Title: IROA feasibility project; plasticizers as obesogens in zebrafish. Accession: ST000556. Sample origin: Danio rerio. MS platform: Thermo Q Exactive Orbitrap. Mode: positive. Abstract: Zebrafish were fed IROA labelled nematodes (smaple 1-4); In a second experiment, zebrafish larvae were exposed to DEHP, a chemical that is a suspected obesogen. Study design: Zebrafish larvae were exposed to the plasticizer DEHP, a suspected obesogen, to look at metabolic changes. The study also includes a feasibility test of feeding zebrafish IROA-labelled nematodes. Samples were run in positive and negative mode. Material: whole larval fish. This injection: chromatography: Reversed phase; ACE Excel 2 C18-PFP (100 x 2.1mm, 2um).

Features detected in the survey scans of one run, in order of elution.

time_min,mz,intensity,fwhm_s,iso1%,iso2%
0.58,283.939,9.3e4,1,-,-
0.58,117.997,9.3e4,2,-,-
0.58,140.486,9.1e4,1,-,-
0.58,163.003,8.8e4,2,-,-
0.58,145.491,7.8e4,1,-,-
0.58,346.907,7.8e4,2,-,-
0.58,106.489,7.3e4,2,-,-
0.58,117.990,7.2e4,3,-,-
0.58,80.034,7.1e4,1,-,-
0.58,205.971,7.0e4,1,-,-
0.58,119.014,7.0e4,1,-,-
0.58,71.011,6.5e4,2,-,-
0.58,176.021,6.4e4,1,-,-
0.58,240.880,6.2e4,1,-,-
0.58,71.529,3.9e4,2,-,-
0.59,123.040,3.2e5,3,-,-
0.59,218.983,3.1e5,2,27,31
0.59,108.536,3.1e5,3,-,-
0.59,74.531,3.0e5,2,-,-
0.59,95.044,2.7e5,2,-,-
0.59,142.035,2.6e5,2,-,-
0.59,187.986,2.5e5,4,-,-
0.59,94.546,2.1e5,2,-,-
0.59,86.026,1.9e5,2,-,-
0.59,115.494,1.8e5,2,-,-
0.59,122.476,1.8e5,2,-,-
0.59,79.516,1.7e5,2,-,-
0.59,93.015,1.7e5,2,-,-
0.59,217.988,1.7e5,2,-,-
0.59,344.875,1.6e5,2,-,-
0.59,195.025,1.6e5,3,-,-
0.59,136.509,1.5e5,2,-,-
0.59,101.025,1.5e5,1,-,-
0.59,200.973,1.5e5,2,-,-
0.59,89.545,1.5e5,2,-,-
0.59,118.035,1.5e5,2,-,-
0.59,256.894,1.1e5,2,-,-
0.59,198.962,1.1e5,1,-,-
0.59,170.961,1.0e5,1,-,-
0.59,96.526,9.5e4,3,-,-
0.59,89.021,9.1e4,2,-,-
0.59,113.470,9.1e4,2,-,-
0.59,261.005,9.0e4,2,-,-
0.59,98.035,8.7e4,1,-,-
0.59,128.520,7.9e4,2,-,-
0.59,103.526,7.6e4,2,-,-
0.59,124.989,7.5e4,2,-,-
0.59,208.989,6.7e4,2,-,-
0.59,84.035,5.5e4,2,-,-
0.59,160.977,4.5e4,2,-,-
0.59,285.938,4.1e4,2,-,-
0.59,234.961,3.2e5,2,24,-
0.59,72.009,3.1e5,2,-,-
0.59,279.910,3.0e5,1,-,-
0.59,118.984,2.6e5,3,12,-
0.59,273.955,2.5e5,2,-,-
0.59,88.953,2.4e5,2,-,-
0.59,131.481,2.3e5,2,-,-
0.59,151.994,2.3e5,2,-,-
0.59,147.516,2.0e5,2,-,-
0.59,123.483,2.0e5,2,-,-
0.59,171.006,1.9e5,2,-,-
0.59,92.541,1.9e5,2,-,-
0.59,281.906,1.7e5,1,-,-
0.59,195.968,1.7e5,4,-,-
0.59,92.043,1.7e5,2,-,-
0.59,140.002,1.6e5,2,-,-
0.59,82.019,1.6e5,2,-,-
0.59,124.024,1.6e5,2,-,-
0.59,146.508,1.5e5,2,-,-
0.59,132.489,1.4e5,2,-,-
0.59,263.933,1.4e5,2,-,-
0.59,135.000,1.4e5,2,-,-
0.59,107.960,1.3e5,2,-,-
0.59,238.883,1.2e5,2,-,-
0.59,197.926,1.2e5,2,-,-
0.59,250.938,1.2e5,2,-,-
0.59,126.998,1.2e5,3,-,-
0.59,265.929,1.2e5,2,-,-
0.59,165.051,1.1e5,3,-,-
0.59,106.963,9.9e4,2,-,-
0.59,163.045,9.3e4,2,-,-
0.59,260.010,8.9e4,1,-,-
0.59,92.040,8.7e4,2,-,-
0.59,123.014,8.7e4,2,-,-
0.59,297.920,8.6e4,1,-,-
0.59,70.511,8.6e4,2,-,-
0.59,95.031,8.0e4,3,-,-
0.59,114.497,7.9e4,3,-,-
0.59,98.471,7.7e4,1,-,-
0.59,109.042,5.5e4,2,-,-
0.59,181.988,4.0e4,3,-,-
0.59,158.971,3.9e4,2,-,-
0.59,108.926,3.9e4,2,-,-
0.59,94.521,3.0e5,2,-,-
0.59,105.963,2.4e5,2,-,-
0.59,114.987,2.4e5,2,-,-
0.59,210.950,1.9e5,2,-,-
0.59,100.529,1.6e5,3,-,-
0.59,190.002,1.5e5,3,-,-
0.59,137.007,1.5e5,2,-,-
0.59,133.976,1.4e5,2,-,-
0.59,281.943,1.4e5,2,-,-
0.59,70.980,1.3e5,2,-,-
0.59,146.975,1.2e5,2,-,-
0.59,265.014,1.2e5,1,-,-
0.59,124.978,1.2e5,1,-,-
0.59,102.518,1.1e5,4,-,-
0.59,283.905,1.0e5,2,-,-
0.59,138.986,9.9e4,24,-,-
0.59,104.523,9.9e4,2,-,-
0.59,186.019,9.5e4,3,-,-
0.59,218.910,8.7e4,1,-,-
0.59,127.503,8.3e4,1,-,-
0.59,130.492,8.2e4,2,-,-
0.59,139.018,6.3e4,4,-,-
0.59,80.993,6.1e4,2,-,-
0.59,111.541,4.4e4,3,-,-
0.60,93.024,1.8e5,2,-,-
0.60,92.024,1.3e5,2,-,-
0.60,173.030,1.2e5,3,-,-
0.60,123.008,6.7e4,1,-,-
0.60,362.885,6.4e4,2,-,-
0.60,223.963,6.3e4,2,-,-
0.60,199.927,1.5e5,2,-,-
0.60,196.927,8.4e4,3,-,-
0.60,141.006,8.1e4,3,-,-
0.60,136.931,7.6e4,4,-,-
0.60,258.891,5.9e4,2,-,-
0.60,147.973,5.5e4,2,-,-
0.60,177.957,2.7e5,4,-,-
0.60,182.902,9.6e4,2,-,-
0.60,93.513,8.5e4,1,-,-
0.60,195.926,8.0e4,2,-,-
0.60,116.002,7.5e4,2,-,-
0.60,180.950,5.7e4,1,-,-
0.60,182.962,5.0e4,3,-,-
0.60,123.023,4.9e4,3,-,-
0.60,198.209,4.0e4,2,-,-
0.60,201.928,3.9e4,1,-,-
0.61,154.941,1.0e5,4,-,-
0.61,175.026,4.3e4,3,-,-
0.61,204.028,4.2e4,1,-,-
0.61,118.484,4.4e4,2,-,-
0.61,156.966,5.6e4,2,-,-
0.61,256.981,4.2e4,1,-,-
0.61,142.977,4.1e4,3,-,-
0.62,98.984,1.6e5,2,-,-
0.62,149.992,5.9e4,1,-,-
0.62,158.997,1.3e5,1,-,-
0.62,170.505,7.1e4,1,-,-
0.62,161.500,4.0e4,1,-,-
0.62,115.086,1.6e5,2,-,-
0.62,282.905,5.9e4,1,-,-
0.62,117.576,5.9e4,1,-,-
0.62,124.015,4.2e4,2,-,-
0.63,201.993,2.5e5,2,7,-
0.63,173.997,1.1e5,2,-,-
0.63,84.081,1.0e5,3,-,-
0.63,129.102,8.6e4,2,-,-
0.63,231.065,7.8e4,2,-,-
0.63,148.110,6.0e4,2,-,-
0.63,204.956,1.0e5,2,-,-
0.63,124.037,7.2e4,4,-,-
0.63,253.047,4.4e4,2,-,-
0.64,170.957,2.4e5,3,-,-
0.64,356.908,2.0e5,2,7,9
0.64,155.079,1.7e5,2,-,-
0.64,177.061,1.2e5,2,-,-
0.64,492.884,7.7e4,2,-,-
0.64,272.945,7.4e4,2,-,-
0.64,193.974,6.1e4,2,-,-
0.64,195.979,5.6e4,2,-,-
0.64,121.037,5.0e4,3,-,-
0.64,200.958,4.9e4,2,-,-
0.64,531.014,4.3e4,2,-,-
0.64,560.872,4.2e4,2,-,-
0.64,327.051,1.7e5,2,9,-
0.64,259.064,1.5e5,2,-,-
0.64,702.861,1.4e5,2,-,-
0.64,424.895,1.3e5,2,-,-
0.64,236.907,1.1e5,2,-,-
0.64,80.948,1.0e5,3,-,-
0.64,770.852,9.3e4,1,-,-
0.64,158.040,8.5e4,3,-,-
0.64,440.870,6.7e4,2,-,-
0.64,218.920,5.8e4,2,-,-
0.64,193.131,5.6e4,3,-,-
0.64,194.945,5.0e4,2,-,-
0.64,343.024,4.6e4,2,-,-
0.64,395.037,4.6e4,2,-,-
0.64,463.025,4.0e4,2,-,-
0.64,498.901,3.0e5,2,8,-
0.64,566.887,2.3e5,2,8,-
0.64,156.948,2.2e5,2,-,-
0.64,134.966,1.8e5,2,-,-
0.64,514.876,1.7e5,2,-,-
0.64,216.922,1.6e5,2,-,-
0.64,634.873,1.5e5,2,-,-
0.64,582.861,1.5e5,2,-,-
0.64,207.051,1.1e5,2,-,-
0.64,650.849,9.6e4,1,-,-
0.64,718.839,8.3e4,1,-,-
0.64,118.972,6.9e4,2,-,-
0.64,232.896,6.4e4,2,-,-
0.64,838.834,6.0e4,2,-,-
0.64,530.846,5.7e4,1,-,-
0.64,786.829,5.5e4,1,-,-
0.64,160.968,5.3e4,2,-,-
0.64,79.990,5.2e4,2,-,-
0.64,105.042,5.0e4,2,-,-
0.64,185.068,4.9e4,2,-,-
0.64,854.807,4.6e4,1,-,-
0.64,210.977,4.0e4,2,-,-
0.65,190.911,3.0e5,2,-,-
0.65,304.895,1.8e5,2,-,-
0.65,124.922,1.6e5,2,-,-
0.65,394.873,1.5e5,1,-,-
0.65,326.886,1.4e5,1,-,-
0.65,108.949,1.2e5,2,-,-
0.65,462.861,1.2e5,1,-,-
0.65,274.873,8.2e4,2,-,-
0.65,372.882,7.1e4,2,-,-
0.65,172.922,6.0e4,2,-,-
0.65,598.838,4.8e4,1,-,-
0.65,150.940,4.3e4,2,-,-
0.65,96.922,4.2e4,2,-,-
0.65,192.910,3.9e4,2,-,-
0.65,268.027,8.2e4,2,-,-
0.65,336.013,6.4e4,2,-,-
0.65,232.908,5.7e4,2,-,-
0.65,170.032,5.6e4,2,-,-
0.66,200.041,3.3e5,2,6,-
0.66,164.920,2.4e5,2,-,-
0.66,180.894,1.1e5,1,-,-
0.66,216.014,1.0e5,2,-,-
0.66,168.077,9.7e4,3,-,-
0.66,96.042,4.2e4,4,-,-
0.66,277.078,1.6e5,1,-,-
0.66,120.003,1.3e5,1,-,-
0.66,194.032,8.5e4,2,-,-
0.67,150.014,1.9e5,2,-,-
0.67,164.929,1.3e5,3,-,-
0.67,219.082,1.2e5,1,-,-
0.67,224.057,1.0e5,2,-,-
0.67,124.584,9.7e4,2,-,-
0.67,235.057,8.3e4,1,-,-
0.67,115.579,7.1e4,2,-,-
0.67,164.008,6.9e4,2,-,-
0.67,231.072,5.6e4,1,-,-
0.67,180.903,5.4e4,2,-,-
0.67,218.936,4.1e4,1,-,-
0.67,165.987,4.0e4,1,-,-
0.67,274.931,2.4e5,2,-,-
0.67,239.069,9.7e4,2,-,-
0.67,158.922,7.4e4,2,-,-
0.67,352.908,6.2e4,2,-,-
0.67,283.018,5.5e4,2,-,-
0.68,128.032,3.0e5,2,-,-
0.68,163.063,2.5e5,2,10,-
0.68,206.082,1.8e5,1,-,-
0.68,196.954,1.5e5,2,-,-
0.68,133.544,1.4e5,1,-,-
0.68,175.470,1.1e5,2,-,-
0.68,395.190,1.1e5,2,-,-
0.68,129.576,8.9e4,2,-,-
0.68,150.536,8.7e4,2,-,-
0.68,147.989,8.2e4,2,-,-
0.68,287.032,8.0e4,2,-,-
0.68,151.052,7.8e4,2,-,-
0.68,162.043,7.6e4,2,-,-
0.68,143.051,6.7e4,2,-,-
0.68,200.014,6.0e4,1,-,-
0.68,145.097,4.5e4,2,-,-
0.68,153.555,4.4e4,2,-,-
0.68,329.049,4.0e4,2,-,-
0.68,161.128,2.7e5,2,-,-
0.68,145.487,2.5e5,2,-,-
0.68,171.025,2.0e5,2,-,-
0.68,136.482,1.4e5,2,-,-
0.68,151.087,1.4e5,2,-,-
0.68,182.533,1.2e5,2,-,-
0.68,193.929,1.1e5,2,-,-
0.68,128.006,1.1e5,2,-,-
0.68,113.053,1.1e5,2,-,-
0.68,157.074,1.0e5,3,-,-
0.68,186.102,8.2e4,2,-,-
0.68,104.075,6.1e4,2,-,-
0.68,262.139,5.0e4,2,-,-
0.68,217.960,4.9e4,2,-,-
0.68,180.030,4.6e4,1,-,-
0.68,373.208,4.3e4,1,-,-
0.68,169.097,3.1e5,2,-,-
0.68,176.116,2.4e5,2,-,-
0.68,86.065,2.1e5,2,-,-
0.68,155.043,2.0e5,2,-,-
0.68,271.059,2.0e5,2,9,-
0.68,154.941,1.9e5,3,-,-
0.68,136.931,1.7e5,2,-,-
0.68,203.129,1.6e5,2,-,-
0.68,269.975,1.5e5,2,-,-
0.68,131.064,1.1e5,2,-,-
0.68,70.065,9.1e4,2,-,-
0.68,323.033,7.8e4,2,-,-
0.68,275.934,7.1e4,2,-,-
0.68,334.897,6.8e4,2,-,-
0.68,211.940,5.6e4,2,-,-
0.68,252.918,5.4e4,2,-,-
0.68,156.995,5.3e4,2,-,-
0.68,284.078,5.2e4,2,-,-
0.68,220.130,4.8e4,2,-,-
0.68,258.924,4.8e4,2,-,-
0.68,175.971,4.7e4,2,-,-
0.68,107.493,4.3e4,2,-,-
0.68,205.454,4.2e4,2,-,-
0.68,407.919,4.2e4,2,-,-
0.68,234.939,4.1e4,2,-,-
0.69,197.988,3.0e5,2,-,-
0.69,88.039,2.9e5,3,-,-
0.69,193.082,2.5e5,2,-,-
0.69,294.905,2.4e5,2,-,-
0.69,148.004,2.1e5,2,-,-
0.69,196.961,2.0e5,2,-,-
0.69,116.011,1.7e5,2,-,-
0.69,227.113,1.3e5,2,-,-
0.69,329.942,1.2e5,2,23,-
0.69,236.927,1.2e5,2,-,-
0.69,176.962,1.0e5,2,-,-
0.69,170.011,1.0e5,2,-,-
0.69,257.124,9.9e4,2,-,-
0.69,121.012,8.7e4,2,-,-
0.69,223.963,8.7e4,3,-,-
0.69,261.037,8.4e4,3,-,-
0.69,284.135,8.1e4,2,-,-
0.69,218.984,7.6e4,2,-,-
0.69,243.026,6.3e4,2,-,-
0.69,200.947,6.0e4,3,-,-
0.69,241.974,5.2e4,2,-,-
0.69,87.055,5.1e4,2,-,-
0.69,109.029,4.9e4,4,-,-
0.69,295.904,4.5e4,3,-,-
0.69,158.092,4.2e4,2,-,-
0.69,216.062,1.6e5,2,-,-
0.69,113.107,1.1e5,3,-,-
0.69,74.023,8.3e4,3,-,-
0.69,100.988,7.4e4,2,-,-
0.69,190.002,7.2e4,3,-,-
0.69,140.010,6.9e4,2,-,-
0.69,229.906,6.5e4,2,-,-
0.69,232.166,5.0e4,1,-,-
0.69,213.978,4.5e4,2,-,-
0.70,173.021,5.5e4,3,-,-
0.70,148.073,1.3e5,2,-,-
0.70,170.092,6.9e4,2,-,-
0.70,115.957,6.2e4,2,-,-
0.70,220.093,5.5e4,3,-,-
0.70,217.997,4.9e4,2,-,-
0.71,163.071,2.0e5,3,-,-
0.71,131.930,1.6e5,3,-,-
0.71,206.124,8.5e4,1,-,-
0.71,231.028,7.6e4,2,-,-
0.71,232.139,6.0e4,2,-,-
0.71,142.047,1.3e5,2,-,-
0.71,187.000,1.0e5,2,-,-
0.71,101.071,9.8e4,3,-,-
0.71,149.940,9.6e4,3,-,-
0.71,151.937,4.3e4,2,-,-
0.72,74.060,2.4e5,4,-,-
0.72,269.018,2.3e5,3,-,-
0.72,119.082,2.0e5,3,-,-
0.72,246.156,5.2e4,2,-,-
0.72,132.066,2.3e5,2,6,-
0.72,127.039,1.4e5,3,-,-
0.72,265.023,1.2e5,2,11,-
0.72,177.087,5.7e4,2,-,-
0.72,93.065,4.8e4,3,-,-
0.72,240.018,4.3e4,2,-,-
0.72,204.017,4.1e4,4,-,-
0.73,180.087,2.1e5,3,-,-
0.73,145.049,1.5e5,3,-,-
0.73,130.526,1.4e5,2,-,-
0.73,148.536,6.8e4,2,-,-
0.73,85.028,1.4e5,3,-,-
0.73,151.039,9.2e4,2,15,-
0.73,140.033,6.5e4,2,-,-
0.73,128.023,4.9e4,2,-,-
0.73,119.018,3.9e4,2,-,-
0.74,84.044,1.9e5,4,-,-
0.74,163.060,5.4e4,3,-,-
0.74,89.035,1.5e5,44,-,-
0.74,234.108,1.1e5,2,13,-
0.74,284.105,6.8e4,2,-,-
0.74,119.045,6.7e4,3,-,-
0.74,82.537,2.2e5,11,-,-
0.74,170.042,2.2e5,2,6,-
0.74,144.992,1.1e5,18,-,-
0.74,167.092,9.5e4,2,12,-
0.74,169.045,7.6e4,2,-,-
0.74,166.542,4.8e4,2,-,-
0.74,280.092,4.7e4,2,-,-
